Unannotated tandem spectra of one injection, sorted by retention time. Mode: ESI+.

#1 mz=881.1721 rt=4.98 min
129.1029[730] 141.1027[393] 157.0963[738] 158.1003[439] 169.0958[999] 227.1026[489] 270.1429[877] 283.1404[536] 531.8212[655] 567.3425[388] 608.8618[963] 609.3618[530] 617.8684[457] 618.3703[378] 654.3607[793] 658.3968[770] 658.8992[494] 684.4244[569]

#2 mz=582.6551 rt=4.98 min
110.0700[359] 120.0807[375] 129.1023[999] 130.0888[293] 136.0759[338] 141.1031[299] 147.1123[521] 155.0832[274] 155.1186[693] 159.0883[302] 173.1268[362] 183.1110[658] 197.1279[430] 200.1386[950] 213.0883[285] 215.1370[279] 217.1333[902] 218.1481[352]

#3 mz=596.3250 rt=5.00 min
104.0526[147] 129.1020[348] 156.1015[110] 157.0970[165] 167.0809[172] 173.1277[271] 183.1118[279] 185.0910[344] 201.1228[999] 202.1255[118] 229.1164[380] 258.1440[148] 276.1541[126] 298.1754[114] 300.1543[156] 316.1442[122] 404.2488[220] 503.3163[112]

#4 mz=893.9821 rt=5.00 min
129.1024[320] 136.0760[135] 201.1223[652] 229.1186[999] 276.1545[186] 342.1448[195] 360.1569[215] 404.2515[330] 414.2342[191] 426.2367[223] 503.3133[150] 508.2251[179] 714.4077[497] 714.9076[344] 779.9227[149] 780.9212[170] 885.4681[197] 893.9811[560]

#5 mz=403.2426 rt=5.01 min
120.0808[293] 129.1012[999] 130.1040[151] 143.1172[777] 181.0962[118] 188.1445[109] 225.1608[125] 226.1182[237] 235.1079[284] 236.1077[168] 242.1857[134] 244.1267[220] 245.1637[134] 263.0999[110] 272.1260[114] 357.2143[156] 363.2051[135] 391.2000[110]

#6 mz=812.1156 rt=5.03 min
120.0800[449] 129.1035[637] 136.0753[379] 159.0882[557] 187.0703[458] 188.1030[496] 213.0866[440] 215.1036[392] 247.0717[437] 260.0869[999] 283.1742[508] 328.1849[585] 352.1742[432] 402.1624[461] 442.2756[402] 500.2668[407] 539.3293[475] 702.3894[442]

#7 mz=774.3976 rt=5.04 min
120.0810[508] 129.1021[859] 136.0751[926] 155.0792[323] 159.0907[301] 167.0807[457] 171.1086[327] 175.1153[440] 183.1484[300] 187.0714[300] 201.1189[555] 226.1537[413] 227.1027[404] 314.6712[741] 388.0970[363] 434.7175[285] 628.3361[999] 629.3387[548]

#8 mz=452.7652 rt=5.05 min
116.0699[210] 120.0812[999] 121.0826[190] 141.0652[154] 143.1178[924] 144.1210[192] 156.1163[156] 158.0898[272] 159.0746[209] 171.1139[155] 175.1179[730] 187.0709[179] 233.1630[288] 249.1245[202] 271.1733[261] 300.1559[348] 334.1427[187] 435.2715[202]

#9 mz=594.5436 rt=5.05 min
110.0722[469] 127.0859[307] 129.1019[647] 136.0753[579] 155.0807[325] 171.0771[176] 171.1126[175] 174.0907[428] 183.1115[224] 183.1474[310] 185.1276[180] 195.0759[179] 201.1252[222] 219.1129[999] 225.0975[180] 226.1532[244] 267.1152[653] 295.1111[242]

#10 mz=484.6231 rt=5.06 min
110.0714[407] 123.0417[197] 129.1022[999] 136.0746[229] 166.0617[395] 199.1785[829] 201.1252[256] 207.1211[305] 209.1380[274] 227.1714[247] 235.1185[550] 236.1205[264] 237.1333[324] 242.1837[224] 310.1721[404] 334.1486[216] 352.1612[253] 449.2145[305]

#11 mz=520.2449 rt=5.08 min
110.0702[330] 120.0795[374] 129.1020[144] 136.0756[401] 166.0595[128] 192.1011[170] 193.0952[125] 207.1233[151] 235.1171[383] 237.1223[999] 238.1245[245] 257.1396[174] 265.1179[125] 285.1340[206] 364.1729[119] 383.2126[103] 400.1591[102] 497.2068[104]

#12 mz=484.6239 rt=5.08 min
110.0709[793] 129.1010[999] 131.0797[296] 159.0748[497] 199.1803[356] 201.1196[264] 203.0672[347] 209.1016[434] 209.1390[284] 229.1124[281] 242.1829[485] 334.1491[422] 341.1796[364] 352.1611[371] 381.2288[347] 416.2965[296] 423.2107[274] 467.1871[269]

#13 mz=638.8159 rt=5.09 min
102.0536[226] 120.0814[657] 129.1025[999] 136.0753[952] 155.0822[221] 155.1181[201] 157.1335[418] 159.0924[309] 169.0977[220] 171.0727[206] 175.1159[221] 200.1392[275] 213.0846[292] 244.1286[267] 249.1600[270] 343.1627[208] 530.3351[295] 602.0215[203]

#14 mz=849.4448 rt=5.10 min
104.0532[267] 110.0718[673] 120.0804[664] 129.1015[999] 136.0761[488] 157.1328[374] 159.0890[315] 183.1490[346] 184.1082[341] 185.1633[295] 201.1228[340] 212.1007[379] 216.0956[275] 258.1083[394] 283.1388[328] 414.2237[396] 437.7716[406] 849.4506[265]

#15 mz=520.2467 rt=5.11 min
110.0701[734] 120.0802[393] 129.0999[442] 136.0741[615] 166.0602[268] 173.1273[202] 174.0878[194] 183.1492[180] 192.0985[186] 209.1006[169] 229.1230[201] 231.1194[276] 235.1183[621] 237.1218[999] 257.1403[223] 283.1408[170] 382.1531[246] 382.1840[352]

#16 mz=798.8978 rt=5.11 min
120.0789[558] 129.1012[999] 130.0634[303] 136.0740[485] 159.0898[536] 173.1261[336] 175.1160[338] 183.1497[307] 185.1269[334] 186.1238[639] 226.1531[410] 229.1567[430] 240.0952[307] 256.1757[299] 527.2202[351] 651.8740[645] 652.3758[683] 716.3967[301]

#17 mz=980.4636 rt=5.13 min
104.0551[295] 120.0803[290] 129.1030[523] 260.0865[620] 283.1763[999] 284.1756[306] 286.1059[274] 313.1121[238] 331.1261[340] 357.1391[245] 384.1523[280] 402.1606[881] 515.2410[639] 516.2418[240] 539.3271[672] 614.3137[262] 702.3885[405] 959.4471[327]

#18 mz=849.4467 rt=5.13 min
102.0551[218] 110.0730[255] 120.0809[626] 129.1021[999] 136.0750[541] 173.1259[266] 175.1161[235] 183.1463[238] 213.0845[256] 254.1485[253] 261.1642[238] 273.1629[221] 283.1403[406] 285.1579[241] 330.1306[213] 570.2993[235] 571.3403[248] 826.4078[216]

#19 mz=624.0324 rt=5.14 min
393.9691[30] 455.9858[27] 475.9932[28] 477.9890[47] 540.0049[103] 558.0154[40] 622.0294[999]

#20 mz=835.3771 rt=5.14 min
120.0831[206] 129.1022[999] 136.0772[358] 171.1101[249] 181.1314[211] 185.0972[218] 187.0744[203] 187.1022[293] 187.1435[762] 201.1238[271] 211.1445[213] 258.1061[232] 312.1551[215] 314.1268[220] 469.2297[206] 539.2899[205] 572.2893[211] 741.3244[266]

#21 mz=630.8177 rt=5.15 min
110.0728[520] 120.0796[417] 129.1012[999] 136.0760[926] 159.0815[415] 181.0973[290] 185.0915[260] 187.1048[381] 212.1050[338] 233.1222[253] 244.1642[490] 257.1633[376] 282.1380[294] 293.1069[269] 305.1587[255] 365.1961[269] 530.2922[255] 540.2589[283]

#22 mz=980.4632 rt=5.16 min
129.1028[574] 260.0865[507] 283.1751[701] 303.1317[296] 331.1231[340] 346.1444[405] 384.1532[317] 402.1608[999] 442.2779[384] 456.2195[254] 515.2447[622] 516.2476[288] 539.3319[372] 614.3093[364] 702.3914[285] 904.4437[287] 959.4513[337] 960.4426[321]

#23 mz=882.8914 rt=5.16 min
120.0814[397] 129.1026[558] 158.0422[281] 185.1281[267] 201.1224[259] 231.0617[320] 273.0706[544] 360.1011[270] 388.0963[999] 389.0940[279] 455.1735[259] 473.1847[261] 501.1805[968] 572.2158[775] 573.2191[269] 643.2542[566] 644.2584[317] 756.3465[279]

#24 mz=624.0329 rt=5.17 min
393.9701[26] 413.9761[21] 455.9864[22] 475.9918[26] 477.9875[51] 540.0048[119] 558.0150[38] 622.0291[999] 624.0312[20]

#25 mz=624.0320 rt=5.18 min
393.9693[33] 455.9862[24] 475.9929[27] 477.9881[45] 540.0054[121] 558.0149[41] 622.0295[999]

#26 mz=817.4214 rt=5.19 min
110.0696[681] 129.1021[695] 143.1178[729] 159.0911[355] 171.1134[675] 187.0738[640] 199.1046[407] 201.1211[306] 213.0869[350] 237.1319[357] 258.1081[313] 286.1373[999] 287.1367[629] 350.2137[311] 357.1766[341] 625.3913[353] 674.3907[416] 772.4324[318]

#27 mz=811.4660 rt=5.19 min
110.0706[399] 129.1026[999] 130.1059[326] 136.0751[310] 141.1020[573] 157.0967[725] 169.0963[883] 169.1317[319] 199.1084[648] 226.1149[429] 227.1014[627] 270.1444[695] 283.1407[437] 355.1594[553] 531.8209[319] 532.3264[320] 609.3643[360] 625.3724[415]

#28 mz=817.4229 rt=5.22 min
129.1022[905] 143.1157[779] 159.0898[431] 171.1129[999] 199.1077[427] 201.1202[581] 209.1384[492] 212.1025[453] 213.0847[528] 220.1105[896] 237.1340[802] 286.1391[830] 287.1379[685] 350.2178[661] 355.1682[406] 381.2215[403] 470.2620[406] 772.4324[596]

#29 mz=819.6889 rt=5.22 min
110.0705[659] 120.0798[715] 129.1009[999] 136.0765[468] 143.1191[482] 159.0922[372] 169.0953[531] 171.1120[502] 183.1148[370] 199.1025[421] 201.1233[446] 211.1448[401] 227.1005[618] 237.1338[531] 283.1420[450] 286.1382[569] 287.1395[497] 474.2150[379]

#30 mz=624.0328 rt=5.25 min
393.9696[27] 413.9753[22] 455.9854[25] 475.9929[29] 477.9880[44] 540.0044[117] 558.0144[38] 622.0294[999]

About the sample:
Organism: Homo sapiens
MS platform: maXis
Method: aqueous extract, maXis
Material: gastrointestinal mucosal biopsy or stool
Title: Human dataset
